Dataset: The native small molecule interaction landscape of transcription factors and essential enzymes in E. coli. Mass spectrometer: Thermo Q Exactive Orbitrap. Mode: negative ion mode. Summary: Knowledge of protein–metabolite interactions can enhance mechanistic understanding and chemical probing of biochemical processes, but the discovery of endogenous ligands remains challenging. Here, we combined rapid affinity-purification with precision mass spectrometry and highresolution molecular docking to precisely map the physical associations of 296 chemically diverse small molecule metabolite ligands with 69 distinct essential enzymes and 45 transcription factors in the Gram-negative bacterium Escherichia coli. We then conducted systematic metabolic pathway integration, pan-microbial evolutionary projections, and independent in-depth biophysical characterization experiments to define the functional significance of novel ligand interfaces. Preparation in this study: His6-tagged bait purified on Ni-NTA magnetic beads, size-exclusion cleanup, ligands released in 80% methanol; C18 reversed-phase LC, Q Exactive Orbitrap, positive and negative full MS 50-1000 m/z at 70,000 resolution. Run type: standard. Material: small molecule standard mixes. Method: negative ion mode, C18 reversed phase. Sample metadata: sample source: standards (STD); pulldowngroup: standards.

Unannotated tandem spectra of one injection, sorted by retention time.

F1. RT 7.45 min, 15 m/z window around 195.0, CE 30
57.03,13;
59.01,10;
61.99,43;
73.03,5;
76.97,4;
79.96,3;
85.03,5;
87.01,10;
90.93,4;
99.04,4;
108.99,9;
111.08,5;
113.06,8;
118.97,4;
123.01,4;
125.10,8;
129.05,4;
135.04,5;
135.08,4;
149.10,4;
152.97,5;
153.09,5;
154.95,21;
155.11,19;
156.94,4;
160.98,20;
166.98,4;
168.96,100;
169.96,12;
182.98,33;
186.97,9;
188.97,6;
191.11,11;
195.06,4;
195.10,5;
195.14,9

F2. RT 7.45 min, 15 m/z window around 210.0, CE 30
57.03,19;
59.01,13;
73.03,9;
83.05,8;
87.01,8;
93.03,12;
97.06,7;
102.99,8;
118.96,7;
120.95,11;
125.10,8;
132.98,6;
143.05,5;
144.01,67;
145.01,7;
146.96,8;
148.95,13;
152.97,10;
168.96,74;
169.96,7;
170.96,9;
171.02,7;
172.00,8;
178.91,8;
180.96,35;
181.97,8;
182.98,100;
183.98,11;
184.97,12;
186.97,7;
196.99,14;
197.99,76;
200.99,6;
204.03,33;
207.01,21;
207.14,14

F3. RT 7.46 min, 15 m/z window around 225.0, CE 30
57.03,13;
59.01,12;
73.03,6;
87.01,16;
97.06,14;
102.99,31;
104.99,9;
114.99,8;
118.96,20;
130.98,95;
131.98,12;
132.98,34;
136.93,16;
137.10,6;
146.96,38;
148.98,10;
152.97,26;
158.98,59;
159.98,9;
160.97,16;
162.95,6;
164.93,11;
166.98,43;
178.93,6;
180.97,42;
181.97,7;
182.96,8;
194.90,16;
194.98,76;
195.98,14;
196.94,17;
196.99,100;
197.99,12;
198.94,7;
198.99,8;
222.98,8

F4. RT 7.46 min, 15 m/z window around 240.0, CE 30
57.03,6;
59.01,4;
79.96,2;
87.01,13;
97.06,3;
118.96,22;
132.98,3;
136.93,3;
138.93,3;
146.96,100;
147.96,3;
150.95,3;
150.99,4;
164.93,3;
174.95,69;
175.96,3;
178.93,3;
181.00,5;
196.94,13;
209.00,6;
210.96,7;
212.96,2;
216.97,3;
233.15,2;
239.07,3

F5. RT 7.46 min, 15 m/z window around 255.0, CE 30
57.03,2;
59.01,1;
72.09,1;
74.99,1;
87.01,2;
88.00,1;
92.96,1;
102.99,5;
106.12,1;
113.06,1;
117.00,4;
120.95,2;
130.98,7;
131.98,1;
132.98,1;
146.96,2;
148.95,1;
150.95,1;
158.98,2;
188.97,2;
194.96,1;
202.99,1;
214.99,1;
230.98,1;
232.95,1;
232.98,1;
255.23,100

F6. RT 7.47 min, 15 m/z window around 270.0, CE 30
57.03,11;
59.01,6;
73.03,5;
87.01,11;
96.96,39;
97.06,4;
102.99,37;
103.99,5;
104.98,9;
117.00,12;
118.96,16;
120.95,12;
120.96,4;
121.03,13;
122.95,6;
127.11,18;
130.98,100;
131.98,14;
132.98,29;
134.04,27;
136.93,7;
138.93,6;
146.96,49;
147.01,5;
147.07,8;
158.98,55;
159.98,7;
160.97,16;
174.95,28;
220.93,7;
246.96,6;
248.92,5;
265.15,24;
269.21,7;
269.25,25;
270.25,5

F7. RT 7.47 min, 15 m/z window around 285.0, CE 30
102.99,3;
118.96,5;
130.98,16;
131.98,3;
132.98,5;
146.96,35;
158.98,7;
160.98,3;
174.95,24;
281.25,5;
283.26,100;
284.27,19;
285.04,6;
285.27,3

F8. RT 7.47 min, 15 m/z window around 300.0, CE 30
118.96,17;
136.93,3;
146.96,100;
147.96,3;
164.93,4;
174.96,70;
175.96,2;
297.15,4;
297.24,3

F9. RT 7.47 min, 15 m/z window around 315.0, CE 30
57.03,11;
59.01,5;
61.99,10;
79.96,3;
87.01,9;
91.76,3;
95.05,3;
96.96,5;
97.06,5;
99.04,9;
112.98,3;
113.06,2;
118.96,10;
146.96,51;
150.95,9;
154.95,3;
163.95,2;
170.00,2;
174.95,39;
178.95,8;
180.96,2;
183.01,65;
184.02,8;
191.94,3;
196.94,3;
197.03,2;
199.17,4;
236.91,3;
311.17,100;
311.26,3;
311.29,63;
312.17,20;
312.30,17;
313.17,8;
313.24,2;
313.30,3

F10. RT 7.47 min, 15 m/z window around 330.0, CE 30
57.03,5;
59.01,2;
68.99,16;
69.58,2;
71.01,2;
74.99,2;
83.40,2;
87.01,10;
95.05,3;
96.96,3;
97.06,3;
99.04,3;
113.06,3;
132.98,2;
146.96,7;
166.99,9;
170.00,3;
174.96,6;
183.01,66;
184.02,7;
185.01,3;
197.03,3;
197.38,2;
255.23,3;
273.66,3;
279.53,3;
311.28,11;
312.27,2;
325.18,99;
325.31,8;
326.19,25;
326.31,3;
327.18,7;
327.31,100;
328.31,26;
329.16,3

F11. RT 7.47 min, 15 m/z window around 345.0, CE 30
57.03,24;
59.01,7;
83.05,7;
87.01,23;
97.06,10;
99.04,7;
102.99,8;
113.06,7;
118.97,8;
120.96,7;
130.98,11;
146.96,33;
148.96,16;
151.00,10;
160.98,9;
164.93,8;
174.96,16;
180.97,10;
183.01,100;
184.02,9;
185.01,7;
194.98,7;
220.93,15;
255.03,14;
266.93,15;
283.26,16;
284.03,15;
296.95,9;
315.05,7;
324.94,10;
339.20,99;
339.29,15;
339.33,13;
340.20,26;
341.20,8;
343.30,25

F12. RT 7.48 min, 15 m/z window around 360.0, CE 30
57.03,24;
59.01,7;
73.03,8;
87.01,18;
96.96,10;
97.06,11;
102.99,11;
113.06,7;
118.97,15;
130.98,34;
132.98,20;
136.93,11;
146.96,100;
158.98,28;
160.98,24;
164.93,18;
174.96,66;
180.96,8;
181.00,10;
194.98,19;
196.94,14;
209.00,11;
220.93,20;
234.94,19;
236.91,11;
248.92,9;
264.90,10;
266.93,9;
276.92,12;
288.94,11;
292.91,8;
297.15,12;
310.92,14;
310.96,7;
338.95,16;
353.34,8

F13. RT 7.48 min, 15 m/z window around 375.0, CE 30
57.03,7;
59.01,4;
83.05,3;
87.01,8;
95.05,3;
97.06,4;
99.04,4;
118.96,9;
143.07,2;
146.96,98;
147.96,4;
164.93,4;
174.96,100;
175.96,2;
178.95,3;
196.94,7;
210.07,11;
210.96,6;
211.07,3;
220.93,4;
236.91,10;
242.94,3;
248.92,3;
252.90,3;
264.90,18;
266.94,4;
280.90,3;
304.91,17;
308.89,5;
311.17,5;
324.94,2;
326.90,6;
340.92,3;
367.36,3;
368.36,4;
373.19,3

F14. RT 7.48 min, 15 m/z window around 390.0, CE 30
57.03,43;
59.01,16;
69.03,10;
81.03,23;
83.05,100;
87.01,45;
91.76,15;
97.06,20;
104.98,16;
113.06,16;
118.97,18;
130.98,22;
132.98,16;
136.93,13;
146.96,58;
158.98,14;
160.98,22;
174.96,36;
183.01,10;
188.54,10;
232.95,15;
234.94,12;
236.91,48;
250.92,21;
254.91,12;
264.90,76;
266.90,10;
280.90,20;
325.18,23;
326.90,22;
334.70,10;
340.92,17;
341.26,13;
355.18,12;
385.19,29;
387.20,13

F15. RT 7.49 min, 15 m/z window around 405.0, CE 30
57.03,23;
59.01,15;
73.03,15;
81.03,8;
83.05,27;
87.01,26;
90.02,7;
97.06,21;
102.99,17;
105.46,8;
113.06,13;
118.96,26;
120.96,22;
125.10,9;
130.43,7;
130.98,55;
131.98,10;
132.98,21;
136.93,16;
138.93,9;
145.16,8;
146.96,100;
148.96,20;
158.98,28;
160.98,25;
164.93,28;
174.96,79;
210.74,8;
220.93,13;
222.92,18;
248.92,18;
250.92,14;
259.09,9;
264.90,10;
278.92,22;
389.26,10

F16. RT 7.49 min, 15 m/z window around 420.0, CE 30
57.03,8;
59.01,4;
73.03,3;
87.01,9;
97.06,6;
99.04,4;
102.99,4;
108.99,3;
113.06,3;
118.97,14;
130.98,19;
132.98,14;
136.93,7;
146.96,99;
148.96,4;
158.98,12;
160.98,13;
164.93,7;
166.92,4;
174.95,100;
175.96,4;
194.98,4;
220.93,5;
248.92,8;
264.90,3;
266.93,4;
276.92,19;
283.27,3;
288.94,8;
304.91,12;
383.21,3;
387.27,4;
389.25,4;
413.22,6;
419.30,9;
420.30,4

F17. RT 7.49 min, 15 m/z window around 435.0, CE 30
57.03,3;
87.01,3;
118.97,6;
136.93,2;
146.96,81;
147.96,2;
164.93,4;
174.95,100;
175.96,3;
220.93,2;
236.91,2;
248.92,3;
264.90,12;
266.93,3;
304.91,22;
326.90,3;
340.92,5;
434.87,3

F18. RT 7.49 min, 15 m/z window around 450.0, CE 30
57.03,31;
59.01,17;
61.99,12;
71.01,7;
73.03,11;
83.05,15;
87.01,38;
95.05,8;
96.96,10;
97.06,13;
99.04,13;
113.06,17;
118.96,19;
143.07,9;
144.84,7;
146.96,100;
160.98,11;
174.96,70;
224.97,11;
236.91,22;
245.53,9;
264.90,51;
280.90,13;
310.87,11;
325.18,20;
336.92,10;
346.76,8;
354.86,17;
366.86,22;
372.88,8;
376.65,8;
382.86,14;
385.19,16;
409.90,8;
424.87,15

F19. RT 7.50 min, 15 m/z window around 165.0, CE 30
68.99,100;
102.99,15;
103.99,2;
104.99,5;
118.96,7;
130.98,17;
131.98,3;
132.98,11;
136.93,5;
138.93,2;
146.96,3

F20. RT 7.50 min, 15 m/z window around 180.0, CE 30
90.97,2;
118.96,53;
146.96,100;
147.96,3;
150.95,3;
174.96,7

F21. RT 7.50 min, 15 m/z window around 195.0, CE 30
57.03,12;
59.01,9;
61.99,42;
71.01,3;
73.03,3;
76.97,6;
85.03,5;
87.01,11;
97.06,5;
109.00,7;
109.03,5;
111.08,5;
118.97,5;
123.01,5;
125.10,8;
129.05,6;
135.04,6;
135.08,6;
136.05,3;
152.97,4;
153.09,4;
154.95,19;
155.11,13;
155.95,4;
160.98,22;
166.98,5;
168.96,100;
169.96,6;
171.03,3;
177.90,4;
182.98,26;
186.97,9;
191.11,12;
194.05,4;
195.10,4;
195.14,7

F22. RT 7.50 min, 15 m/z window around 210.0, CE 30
57.03,15;
59.01,11;
71.01,8;
73.03,5;
83.05,7;
87.01,6;
93.03,11;
95.05,5;
97.06,6;
102.99,5;
118.96,7;
120.95,12;
120.96,6;
121.06,7;
144.01,87;
148.95,10;
152.97,5;
154.95,5;
168.96,85;
169.96,7;
170.96,6;
171.02,10;
171.10,7;
172.00,6;
178.91,7;
180.96,30;
181.97,7;
182.98,100;
183.98,16;
184.97,9;
196.99,11;
197.99,65;
200.99,8;
204.03,27;
207.01,18;
207.14,14

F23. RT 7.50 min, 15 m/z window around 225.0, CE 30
57.03,12;
59.01,7;
73.03,6;
87.01,16;
97.06,9;
102.99,34;
118.96,20;
130.98,83;
131.98,14;
132.98,42;
136.93,13;
146.96,39;
148.97,10;
150.99,7;
152.97,25;
158.98,54;
159.98,8;
160.98,14;
164.93,10;
164.97,6;
166.91,9;
166.98,36;
167.99,6;
176.97,8;
180.96,41;
181.97,8;
182.96,6;
194.90,12;
194.98,60;
195.98,10;
196.94,15;
196.99,100;
197.99,10;
198.99,6;
222.98,7;
223.03,8

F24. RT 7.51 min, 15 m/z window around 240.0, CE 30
57.03,5;
59.01,4;
83.05,2;
87.01,16;
97.06,3;
99.04,3;
118.96,21;
130.98,3;
132.98,3;
135.08,2;
136.93,3;
146.96,100;
147.96,3;
150.95,3;
150.99,5;
164.93,3;
174.95,79;
175.96,2;
178.93,3;
181.00,4;
196.94,13;
209.00,9;
210.96,7;
216.97,3;
233.15,2;
239.07,4

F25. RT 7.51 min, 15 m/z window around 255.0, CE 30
57.03,1;
59.01,1;
61.99,1;
70.00,1;
83.05,1;
87.01,3;
89.01,1;
102.99,5;
104.98,1;
117.00,3;
120.95,3;
122.95,1;
130.98,8;
131.98,1;
132.98,1;
148.95,1;
158.98,3;
160.98,1;
188.97,2;
191.94,1;
202.99,1;
213.01,1;
214.99,2;
216.83,1;
216.97,1;
222.95,1;
224.97,1;
229.13,1;
230.98,2;
232.95,1;
250.06,1;
253.22,1;
255.06,1;
255.23,100

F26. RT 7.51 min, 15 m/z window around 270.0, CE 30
57.03,9;
59.01,7;
71.01,4;
73.03,5;
87.01,12;
96.96,42;
97.06,6;
102.99,35;
103.99,4;
104.98,7;
117.00,13;
118.96,16;
120.95,11;
120.96,4;
121.03,11;
122.95,6;
127.11,15;
130.98,100;
131.98,11;
132.98,32;
134.04,28;
136.93,4;
146.96,46;
148.95,5;
158.98,51;
159.98,7;
160.97,13;
174.95,23;
218.97,4;
220.93,6;
232.95,4;
246.96,5;
248.92,5;
265.15,22;
269.21,10;
269.25,18

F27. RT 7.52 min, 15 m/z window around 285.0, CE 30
102.99,3;
114.99,2;
118.97,7;
130.98,19;
131.98,3;
132.98,7;
136.93,2;
146.96,42;
158.98,10;
160.98,3;
174.96,32;
281.25,3;
283.26,100;
284.27,19;
285.04,6

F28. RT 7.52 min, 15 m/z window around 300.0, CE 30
118.96,14;
136.93,4;
146.96,100;
164.93,3;
174.96,72;
297.15,5;
297.24,2

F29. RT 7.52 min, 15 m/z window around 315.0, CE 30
57.03,10;
59.01,3;
61.99,8;
73.03,2;
87.01,7;
91.76,3;
95.05,2;
96.96,4;
97.06,4;
99.04,8;
103.87,2;
112.98,3;
118.96,8;
146.96,50;
150.95,10;
160.98,4;
163.95,3;
174.96,33;
178.95,8;
181.00,2;
183.01,51;
184.02,8;
185.01,3;
188.97,4;
191.95,5;
197.03,5;
220.93,2;
236.91,3;
255.03,2;
311.17,98;
311.26,5;
311.30,100;
312.17,19;
312.30,25;
313.17,8;
313.30,4

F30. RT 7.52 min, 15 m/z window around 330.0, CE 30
57.03,7;
59.01,3;
63.30,2;
68.99,20;
73.03,3;
79.96,3;
87.01,11;
89.04,5;
91.76,4;
95.05,2;
96.08,2;
96.96,4;
97.06,5;
108.51,2;
109.11,2;
116.78,3;
132.98,3;
143.07,3;
146.96,7;
166.99,12;
183.01,66;
184.02,8;
185.01,3;
196.94,2;
255.23,3;
271.58,2;
311.28,14;
325.18,100;
325.31,7;
326.19,23;
326.31,3;
327.18,4;
327.31,92;
328.31,23;
329.31,3
